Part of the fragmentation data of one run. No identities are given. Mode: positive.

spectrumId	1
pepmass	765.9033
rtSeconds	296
Mass      int (%)
===================
70.0644   5
127.0860  6
155.0810  17
229.1540  100
230.1129  7
230.1572  12
302.1493  8
337.2227  9
365.2170  9
376.2216  6
530.2957  77
531.2994  23
594.3242  7

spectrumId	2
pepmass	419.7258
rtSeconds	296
Mass      int (%)
===================
70.0644   49
120.0800  5
127.0861  5
133.0599  6
155.0808  28
183.1484  15
213.0863  10
217.1328  15
230.1130  100
231.1157  11
240.1687  4
245.1287  12
337.2227  7
365.2176  11

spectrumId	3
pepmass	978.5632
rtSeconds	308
Mass      int (%)
===================
226.1180  19
229.1539  22
244.1298  4
326.2068  100
327.2090  15
340.1609  41
341.1636  6
357.1873  7
425.2498  11
453.2444  31
454.2479  7
522.2660  5
540.2769  6
653.3607  8
978.5587  97

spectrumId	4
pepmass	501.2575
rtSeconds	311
Mass      int (%)
===================
70.0646   31
120.0805  4
133.0603  5
136.0752  6
155.0809  12
183.1487  8
213.0863  10
217.1328  4
230.1128  100
231.1159  11
233.1278  5
261.1226  4
337.2232  4
501.2567  4

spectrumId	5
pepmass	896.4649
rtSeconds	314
Mass      int (%)
===================
229.1542  15
230.1132  6
261.1229  6
286.1755  6
337.2249  6
365.2185  9
383.2286  37
384.2323  8
408.1893  4
530.2964  6
594.3245  9
790.4109  100
791.4139  44
792.4164  11
893.4642  6
894.5320  6

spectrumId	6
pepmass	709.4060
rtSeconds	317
Mass      int (%)
===================
70.0644   15
101.0704  4
211.1447  4
215.1383  100
216.1413  12
230.1126  5
316.1868  12
340.1620  4
453.2448  11
538.3325  4
566.3286  29
567.3307  9
602.3383  5
700.3972  8
700.8979  6
709.4050  32

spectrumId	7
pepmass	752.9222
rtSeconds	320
Mass      int (%)
===================
70.0645   14
173.1275  6
215.1383  100
216.1417  12
226.1181  21
230.1127  6
296.1963  5
308.1967  5
316.1860  12
340.1609  34
341.1639  6
357.1877  5
360.1909  14
409.2431  5
425.2503  7
453.2442  21
454.2484  6
537.3020  5
545.2921  4
638.3500  8
653.3604  60
654.3626  20
655.3651  4
752.9194  38

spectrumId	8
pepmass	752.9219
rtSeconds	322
Mass      int (%)
===================
70.0645   11
173.1281  5
215.1382  100
216.1414  12
226.1180  19
230.1123  7
308.1955  5
316.1863  14
340.1603  36
341.1631  6
357.1881  4
360.1913  8
409.2432  5
425.2496  9
426.2376  4
453.2449  24
454.2484  6
537.3016  5
540.2770  5
545.2922  6
635.3489  4
638.3495  9
653.3599  72
654.3632  25
655.3652  5
752.9188  42

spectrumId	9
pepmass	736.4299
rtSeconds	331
Mass      int (%)
===================
70.0646   9
116.0703  5
213.1230  100
214.1257  12
229.1545  5
473.2747  10
736.4274  8

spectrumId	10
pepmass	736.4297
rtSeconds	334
Mass      int (%)
===================
70.0644   11
200.1392  4
213.1227  100
214.1255  11
217.1319  4
229.1536  6
233.1288  5
245.1288  6
261.1241  5
473.2759  11
734.3893  5
736.4237  9

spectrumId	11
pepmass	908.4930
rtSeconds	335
Mass      int (%)
===================
197.1280  5
229.1541  15
261.1223  5
286.1766  4
344.1799  4
383.2281  36
384.2324  9
530.2979  4
682.3917  14
683.3914  4
790.4106  100
791.4138  47
792.4183  12

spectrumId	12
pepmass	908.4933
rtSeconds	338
Mass      int (%)
===================
197.1289  4
229.1538  16
261.1232  6
286.1761  5
344.1826  4
383.2283  43
384.2310  10
530.2971  4
682.3912  12
683.3931  4
790.4108  100
791.4138  47
792.4186  12

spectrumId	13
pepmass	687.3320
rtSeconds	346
Mass      int (%)
===================
70.0644   22
86.0957   5
167.0804  7
189.0863  5
212.1024  17
217.0809  20
229.1536  100
230.1571  14
288.1188  11
309.1439  6
440.2494  26
441.2526  5
534.2176  8
619.2695  5
687.3296  42

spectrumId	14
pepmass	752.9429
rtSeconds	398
Mass      int (%)
===================
70.0646   9
229.1551  4
230.1139  4
263.1395  30
264.1415  4
360.1920  100
361.1949  20
752.9387  20

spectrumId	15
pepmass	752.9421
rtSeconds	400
Mass      int (%)
===================
70.0650   6
211.1441  4
263.1399  29
264.1433  5
360.1932  100
361.1960  21
752.9411  19

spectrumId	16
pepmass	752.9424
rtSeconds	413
Mass      int (%)
===================
70.0649   7
263.1393  33
264.1427  4
360.1922  100
361.1959  20
752.9410  13

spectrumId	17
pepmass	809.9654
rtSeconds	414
Mass      int (%)
===================
263.1390  21
360.1919  100
361.1949  20
809.9620  15

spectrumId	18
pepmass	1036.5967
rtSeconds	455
Mass      int (%)
===================
227.1039  15
229.1178  4
245.1134  10
247.1300  4
342.1822  4
344.1823  84
345.1865  15
455.2635  5
583.3254  10
584.3300  4
926.4997  11
927.4988  4
1035.0756 6
1036.5974 100

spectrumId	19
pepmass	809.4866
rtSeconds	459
Mass      int (%)
===================
70.0650   8
72.0805   4
120.0815  4
211.1446  4
245.1261  7
342.1823  6
360.1925  6
376.2249  12
473.2771  100
474.2806  24
475.2812  4
809.4849  35

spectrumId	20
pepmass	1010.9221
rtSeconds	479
Mass      int (%)
===================
86.0962   5
147.0762  6
1010.9199 100

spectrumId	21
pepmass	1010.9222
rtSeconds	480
Mass      int (%)
===================
86.0953   5
129.1018  6
147.0765  13
260.1595  5
1010.9220 100

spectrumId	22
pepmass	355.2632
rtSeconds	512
Mass      int (%)
===================
70.0651   6
81.0695   5
93.0700   6
95.0852   7
105.0696  8
107.0852  12
109.1009  6
112.0872  5
116.0707  10
119.0848  11
131.0855  6
133.1017  8
145.1012  11
147.1170  8
157.1020  11
158.0923  10
159.1174  12
161.1323  5
171.1167  7
199.1490  6
213.1641  10
239.1802  6
254.2041  8
355.2634  100

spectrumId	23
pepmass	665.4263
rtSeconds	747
Mass      int (%)
===================
115.0858  4
497.2385  26
498.2421  6
665.4266  100

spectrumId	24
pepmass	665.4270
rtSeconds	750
Mass      int (%)
===================
115.0868  4
497.2392  38
498.2444  8
665.4265  100

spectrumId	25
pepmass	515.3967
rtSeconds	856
Mass      int (%)
===================
85.1012   5
95.0851   5
112.0278  28
131.0016  14
223.0486  21
231.1425  39
240.1485  6
295.1945  15
313.2054  11
313.2745  4
331.2157  7
350.2569  100
350.7595  40
351.2612  10
387.2419  17
515.3942  35

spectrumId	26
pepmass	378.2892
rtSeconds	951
Mass      int (%)
===================
81.0704   10
95.0850   17
112.0281  15
131.0016  32
267.2675  19
323.2268  14
341.2346  14
341.3056  33
359.3150  14
378.2882  100

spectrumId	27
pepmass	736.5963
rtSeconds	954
Mass      int (%)
===================
378.2894  27
378.7909  14
381.2975  100
382.3007  20
557.4414  19
557.9432  14
558.4454  5

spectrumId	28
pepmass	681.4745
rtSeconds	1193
Mass      int (%)
===================
115.0867  5
119.0853  100
120.0888  13
681.4711  13

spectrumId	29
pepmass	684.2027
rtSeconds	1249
Mass      int (%)
===================
73.0465   100
74.0484   8
147.0656  67
148.0660  9
149.0450  40
167.0562  6
207.0324  49
208.0326  9
221.0844  73
222.0855  16
223.0636  11
225.0428  35
226.0433  6
239.0948  26
266.9993  35
267.9997  9
281.0514  36
282.0518  8
285.0098  20
299.0629  18
300.0620  6
324.9869  8
341.0187  86
342.0188  24
343.0158  13
355.0702  39
356.0718  14
357.0686  7
359.0290  55
360.0289  14
361.0260  8
400.9856  12
429.0886  49
430.0883  17
431.0872  10
684.2014  95

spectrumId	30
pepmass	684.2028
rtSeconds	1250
Mass      int (%)
===================
73.0465   100
74.0478   8
147.0658  69
148.0659  8
149.0449  43
207.0327  50
208.0330  9
221.0844  86
222.0847  16
223.0638  13
225.0430  37
226.0434  6
239.0957  25
240.0958  5
266.9998  40
268.0010  9
281.0516  37
282.0523  11
285.0105  24
295.1036  7
299.0628  20
324.9890  7
341.0184  94
342.0189  27
343.0154  14
355.0707  50
356.0710  14
357.0665  6
359.0290  52
360.0288  15
361.0268  9
400.9851  14
429.0892  61
430.0900  21
431.0885  9
684.2017  100

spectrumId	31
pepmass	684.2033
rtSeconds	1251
Mass      int (%)
===================
73.0466   96
74.0472   7
147.0656  78
148.0669  9
149.0451  44
167.0557  5
207.0327  51
208.0327  9
221.0849  82
222.0854  17
223.0648  14
225.0437  38
226.0449  6
239.0951  23
267.0001  39
268.0002  9
281.0518  40
282.0525  8
285.0104  20
295.1030  6
299.0628  16
324.9872  10
341.0183  100
342.0192  26
343.0163  15
355.0701  45
356.0712  13
357.0661  5
359.0294  55
360.0295  17
361.0284  8
400.9856  13
429.0883  54
430.0891  21
431.0857  11
684.2022  93

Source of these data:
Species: Burkholderia
Instrument: impact
Strain: Burkholderia cenocepacia K56-2
Extract: solid-phase extraction
Medium: LB
Time: 48 h
Study: Burkholderia trimethoprim LB
